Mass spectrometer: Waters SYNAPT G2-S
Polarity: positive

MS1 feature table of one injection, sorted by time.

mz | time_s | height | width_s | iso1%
460.478 | 8 | 4.8e2 | 11 | -
460.477 | 21 | 5.2e2 | 19 | -
357.069 | 22 | 3.8e2 | 5 | -
707.133 | 25 | 7.9e2 | 6 | -
538.165 | 27 | 4.4e2 | 30 | -
227.007 | 30 | 4.0e2 | 9 | -
124.087 | 31 | 6.5e2 | 18 | -
326.378 | 33 | 8.0e2 | 9 | -
279.094 | 34 | 9.1e2 | 17 | -
551.635 | 34 | 5.1e2 | 11 | -
149.025 | 34 | 5.0e2 | 7 | -
180.979 | 34 | 4.2e2 | 4 | -
191.143 | 35 | 1.8e3 | 10 | -
688.208 | 35 | 9.0e2 | 5 | -
341.017 | 35 | 7.0e2 | 16 | -
191.055 | 35 | 4.1e2 | 8 | -
259.096 | 37 | 1.9e3 | 3 | -
204.138 | 37 | 1.8e3 | 4 | -
127.039 | 37 | 1.4e3 | 5 | -
158.097 | 37 | 7.1e2 | 4 | -
263.163 | 37 | 4.0e2 | 4 | -
195.137 | 37 | 3.9e2 | 4 | -
356.068 | 37 | 3.8e2 | 13 | -
181.065 | 38 | 1.6e3 | 6 | -
197.060 | 38 | 1.1e3 | 9 | -
137.024 | 38 | 7.3e2 | 7 | -
206.154 | 38 | 6.9e2 | 4 | -
273.113 | 38 | 6.6e2 | 5 | -
146.097 | 38 | 6.6e2 | 6 | -
353.067 | 38 | 4.8e2 | 5 | -
139.112 | 39 | 6.6e2 | 5 | -
180.138 | 39 | 6.2e2 | 4 | -
221.117 | 39 | 6.0e2 | 5 | -
315.050 | 39 | 5.4e2 | 4 | -
126.055 | 40 | 1.8e3 | 3 | -
265.142 | 40 | 1.2e3 | 9 | -
333.170 | 40 | 1.1e3 | 4 | -
181.170 | 40 | 9.1e2 | 8 | -
267.158 | 40 | 6.8e2 | 8 | -
347.185 | 40 | 6.4e2 | 6 | -
187.148 | 40 | 5.5e2 | 6 | -
129.069 | 40 | 5.3e2 | 5 | -
264.159 | 40 | 5.3e2 | 8 | -
130.159 | 40 | 4.4e2 | 11 | -
179.118 | 41 | 1.8e3 | 10 | -
149.108 | 41 | 1.8e3 | 4 | -
159.092 | 41 | 1.4e3 | 4 | -
215.119 | 41 | 7.1e2 | 8 | -
195.101 | 41 | 6.2e2 | 6 | -
207.101 | 41 | 4.2e2 | 9 | -
305.175 | 41 | 4.2e2 | 9 | -
203.107 | 41 | 4.0e2 | 6 | -
214.144 | 42 | 1.9e3 | 5 | -
196.133 | 42 | 1.8e3 | 5 | -
612.183 | 42 | 1.7e3 | 12 | -
245.129 | 42 | 1.4e3 | 8 | -
248.091 | 42 | 1.1e3 | 7 | -
117.056 | 42 | 1.1e3 | 6 | -
139.087 | 44 | 1.6e3 | 11 | -
355.048 | 44 | 1.6e3 | 3 | -
295.190 | 44 | 7.2e2 | 7 | -
201.104 | 45 | 1.8e3 | 5 | -
151.087 | 45 | 1.7e3 | 8 | -
136.076 | 45 | 1.4e3 | 11 | -
311.183 | 45 | 1.0e3 | 7 | -
168.102 | 45 | 6.9e2 | 18 | -
243.113 | 45 | 6.6e2 | 11 | -
150.091 | 46 | 1.9e3 | 5 | -
189.102 | 46 | 1.9e3 | 5 | -
210.113 | 46 | 1.9e3 | 5 | -
169.098 | 46 | 1.8e3 | 6 | -
206.082 | 46 | 1.8e3 | 5 | -
191.082 | 46 | 1.8e3 | 5 | -
225.124 | 46 | 1.7e3 | 5 | -
181.134 | 46 | 1.7e3 | 5 | -
126.092 | 46 | 1.6e3 | 5 | -
205.098 | 46 | 1.6e3 | 5 | -
100.076 | 46 | 1.6e3 | 6 | -
162.092 | 46 | 1.6e3 | 7 | -
194.082 | 46 | 1.5e3 | 6 | -
149.071 | 46 | 1.5e3 | 8 | -
123.080 | 46 | 1.5e3 | 4 | -
163.040 | 46 | 1.5e3 | 5 | -
249.124 | 46 | 1.5e3 | 5 | -
165.067 | 46 | 1.4e3 | 4 | -
219.113 | 46 | 1.4e3 | 6 | -
199.146 | 46 | 1.3e3 | 7 | -
217.097 | 46 | 1.3e3 | 4 | -
141.070 | 46 | 1.3e3 | 9 | -
193.097 | 46 | 1.3e3 | 5 | -
221.129 | 46 | 1.2e3 | 11 | -
164.107 | 46 | 1.1e3 | 20 | -
273.124 | 46 | 1.1e3 | 5 | -
138.092 | 46 | 1.1e3 | 9 | -
185.130 | 46 | 1.0e3 | 7 | -
220.134 | 46 | 1.0e3 | 8 | -
277.143 | 46 | 9.9e2 | 13 | -
163.087 | 46 | 9.9e2 | 8 | -
135.092 | 46 | 9.6e2 | 8 | -
240.124 | 46 | 9.5e2 | 10 | -
